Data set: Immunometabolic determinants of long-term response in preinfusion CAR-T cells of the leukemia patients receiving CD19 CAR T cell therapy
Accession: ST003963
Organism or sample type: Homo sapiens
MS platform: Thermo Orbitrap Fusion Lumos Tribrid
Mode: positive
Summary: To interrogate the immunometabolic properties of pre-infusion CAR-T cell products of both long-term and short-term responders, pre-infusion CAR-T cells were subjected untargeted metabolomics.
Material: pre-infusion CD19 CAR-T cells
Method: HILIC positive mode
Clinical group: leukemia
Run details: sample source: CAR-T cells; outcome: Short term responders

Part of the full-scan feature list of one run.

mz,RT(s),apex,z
122.096,516,7.9e5,-
248.124,516,2.8e5,-
511.993,516,1.6e5,-
99.092,516,1.1e5,-
115.086,517,7.4e5,-
694.088,518,6.2e5,1
672.106,518,2.2e5,-
716.069,518,2.1e5,-
147.022,518,1.1e5,-
227.066,518,9.6e4,-
228.020,519,5.0e5,-
210.993,519,3.8e5,-
229.004,519,2.5e5,-
252.020,519,8.4e5,1
97.028,519,8.4e5,1
649.079,519,7.6e5,1
671.061,519,6.9e5,1
361.066,519,4.1e5,-
466.984,519,3.3e5,-
693.042,519,3.0e5,1
158.012,519,2.4e5,-
177.087,519,2.3e5,-
342.070,519,1.7e5,-
488.966,519,1.7e5,-
213.016,519,1.4e5,-
421.990,519,1.3e5,-
404.017,519,1.3e5,-
390.989,519,1.2e5,-
113.034,519,9.5e4,-
162.076,520,3.4e5,-
157.975,520,2.9e5,-
80.131,520,2.8e5,-
393.109,520,1.9e5,-
363.166,520,1.7e5,-
188.092,520,1.2e5,-
200.005,520,9.4e4,-
115.087,521,7.1e5,-
218.114,521,2.1e5,-
323.028,521,1.1e5,-
141.983,521,9.6e4,-
175.071,521,6.2e5,1
83.060,521,5.7e5,-
122.081,521,4.7e5,-
370.010,521,1.9e5,1
87.092,522,4.7e5,-
251.070,522,4.4e5,-
242.186,522,1.7e5,-
202.994,522,9.5e4,-
130.050,522,1.0e6,-
274.990,522,1.5e5,-
164.930,522,1.5e5,-
139.988,523,2.8e5,-
175.985,523,1.5e5,-
247.129,523,1.2e5,-
140.002,523,7.1e5,-
274.187,523,3.5e5,-
268.140,523,1.6e5,-
170.092,523,1.5e5,-
241.023,523,1.3e5,-
255.065,523,1.2e5,-
383.047,523,1.1e5,-
159.970,523,1.1e5,-
98.071,523,1.0e5,-
192.024,524,7.7e5,-
203.150,524,4.4e5,-
393.018,524,3.1e5,-
472.096,524,3.0e5,1
311.983,524,2.3e5,-
227.034,524,2.1e5,-
264.001,524,1.8e5,-
333.060,524,1.7e5,-
351.033,524,1.6e5,-
182.079,524,1.5e5,-
193.082,524,9.0e4,-
142.948,524,1.1e6,-
262.907,524,5.5e5,-
382.866,524,1.9e5,-
178.284,524,1.6e5,-
490.995,524,1.5e5,-
283.984,524,1.1e5,-
85.028,524,1.0e5,-
496.108,525,2.5e5,-
149.057,525,1.8e5,-
381.961,525,1.5e5,-
346.910,525,1.4e5,-
352.055,525,1.4e5,-
301.957,525,1.2e5,-
290.001,526,1.5e5,-
399.934,526,1.0e5,-
531.034,526,9.7e4,-
170.042,526,5.1e5,-
428.017,526,3.2e5,-
330.041,526,2.8e5,-
356.076,526,1.4e5,-
512.020,526,1.2e5,-
376.861,526,1.1e5,-
358.876,527,8.0e5,-
563.913,527,6.6e5,1
465.937,527,4.9e5,-
585.895,527,1.8e5,-
647.917,527,1.3e5,-
188.176,527,1.1e5,-
567.950,527,9.1e4,-
115.086,527,6.7e5,-
216.146,527,2.3e5,-
703.846,528,1.5e5,-
233.059,528,1.1e5,-
98.984,528,8.3e5,-
433.887,528,4.5e5,-
654.770,528,3.8e5,1
196.961,528,3.4e5,-
353.921,528,2.7e5,-
514.837,528,1.9e5,-
625.967,528,1.6e5,-
179.049,528,1.3e5,-
297.991,528,1.2e5,-
120.966,528,1.1e5,-
176.962,528,1.0e5,-
500.864,528,9.4e4,-
298.884,528,9.3e4,-
518.874,529,5.5e5,1
556.793,529,5.3e5,1
83.060,529,4.9e5,-
522.845,529,4.1e5,1
578.775,529,3.5e5,-
598.840,529,2.5e5,1
636.760,529,1.8e5,-
340.081,529,9.6e4,-
124.052,529,4.5e5,-
658.741,529,1.3e5,-
437.924,529,9.3e4,-
517.890,529,9.0e4,-
396.861,530,7.7e5,1
476.827,530,6.4e5,1
460.824,530,5.2e5,1
316.895,530,2.6e5,-
498.809,530,2.4e5,-
540.833,530,1.9e5,-
418.843,530,1.5e5,-
602.877,530,1.5e5,-
382.978,530,1.4e5,-
456.828,530,1.2e5,-
616.760,530,1.1e5,-
786.163,530,1.1e5,-
658.807,530,1.1e5,-
578.841,530,1.1e5,-
400.900,530,1.1e5,-
536.794,530,1.0e5,-
573.820,530,1.0e5,-
535.901,530,1.0e5,-
131.118,531,8.8e5,-
201.999,531,9.3e4,-
340.931,532,4.7e5,-
462.944,532,1.7e5,-
352.853,532,1.0e5,-
364.967,533,4.8e5,-
350.858,533,2.6e5,-
430.862,533,4.4e5,-
442.879,533,3.7e5,-
414.884,533,2.0e5,-
391.884,533,2.0e5,-
295.903,533,1.3e5,-
540.856,533,1.3e5,-
324.046,533,9.0e4,-
373.911,533,9.0e4,-
131.118,534,9.3e5,-
188.139,534,5.1e5,1
87.092,534,3.8e5,-
386.949,534,2.5e5,-
284.053,534,2.0e5,-
448.835,534,1.8e5,-
222.980,534,1.4e5,-
362.913,534,1.0e5,-
204.087,535,1.3e5,-
404.960,535,9.6e4,-
380.858,536,3.4e5,-
219.098,536,2.0e5,-
245.113,536,1.6e5,-
452.844,536,9.8e4,-
324.928,536,5.3e5,-
262.907,536,2.7e5,-
246.109,536,1.9e5,-
422.905,536,1.5e5,-
240.925,536,1.5e5,-
408.062,536,1.3e5,-
641.935,536,1.1e5,-
385.918,536,9.0e4,-
506.039,537,3.1e5,1
528.021,537,2.5e5,1
369.250,537,2.0e5,1
246.181,537,2.0e5,-
205.035,537,1.8e5,-
647.111,537,1.7e5,-
88.039,537,1.7e5,-
482.003,537,1.6e5,-
561.969,537,1.1e5,-
293.098,537,5.9e5,1
123.055,537,4.6e5,-
249.108,537,4.0e5,1
293.908,537,3.6e5,-
